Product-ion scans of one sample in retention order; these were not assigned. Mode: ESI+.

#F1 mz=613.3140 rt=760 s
Ion m/z	Height
123.0411	100
329.1576	87
181.0827	76
311.1467	58
209.0791	57
197.0786	57
195.0999	55
237.1106	55
295.1515	53
255.1186	52

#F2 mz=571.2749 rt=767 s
Ion m/z	Height
123.0422	100
181.0838	89
329.1582	58
197.0787	55
195.0991	52
237.1118	52
209.0785	49
255.1195	46
137.0572	40
223.0954	39

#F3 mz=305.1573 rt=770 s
Ion m/z	Height
305.1582	100
303.1437	13
247.0940	6
191.0694	3
249.1087	3
261.1413	3
245.1194	2
139.1092	2

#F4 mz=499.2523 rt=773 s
Ion m/z	Height
181.0838	100
123.0420	79
237.1104	62
255.1204	47
197.0798	43
195.0998	40
209.0805	39
179.0687	38
295.1539	37
253.1048	35

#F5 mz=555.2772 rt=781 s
Ion m/z	Height
123.0416	100
181.0835	69
552.6374	66
195.0992	65
237.1089	44
311.1490	43
235.1308	40
137.0580	38
295.1508	37
197.0778	37

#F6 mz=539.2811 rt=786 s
Ion m/z	Height
237.1109	100
123.0420	95
295.1520	85
181.0829	80
193.0844	63
235.1312	62
282.2804	61
137.0579	59
195.0991	58
223.0943	56

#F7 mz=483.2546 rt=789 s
Ion m/z	Height
181.0842	100
123.0428	91
209.0785	78
237.1099	74
195.0992	61
481.2588	59
193.0836	56
223.0934	55
137.0571	54
295.1503	53

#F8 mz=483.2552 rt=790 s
Ion m/z	Height
237.1111	100
123.0412	95
181.0838	68
483.2598	58
223.0938	58
195.0989	52
209.0796	49
481.2741	49
193.0830	39
251.1258	38

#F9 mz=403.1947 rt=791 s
Ion m/z	Height
255.1208	100
123.0420	90
197.0784	61
137.0568	52
403.1997	43
183.0650	39
181.0838	38
401.2545	29
179.0686	24
401.2161	24

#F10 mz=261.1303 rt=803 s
Ion m/z	Height
261.1302	100
172.9912	40
139.0062	21
259.1166	19
84.9605	18
154.9810	17
190.9999	16
189.0438	13
157.0202	13
208.8752	12

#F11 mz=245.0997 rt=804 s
Ion m/z	Height
124.0873	100
245.0985	36
139.0065	29
157.0199	27
148.0866	24
175.0303	19
131.9757	19
226.8930	18
172.9893	18
190.8732	17

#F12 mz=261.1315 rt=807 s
Ion m/z	Height
261.1312	100
172.9898	53
191.0009	32
154.9794	24
123.0813	22
186.9693	21
196.9194	14
259.1155	12
197.0510	10
182.9850	10

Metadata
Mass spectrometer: maXis
Method: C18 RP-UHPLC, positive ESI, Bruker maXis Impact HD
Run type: blank
Title: feeding study
Accession: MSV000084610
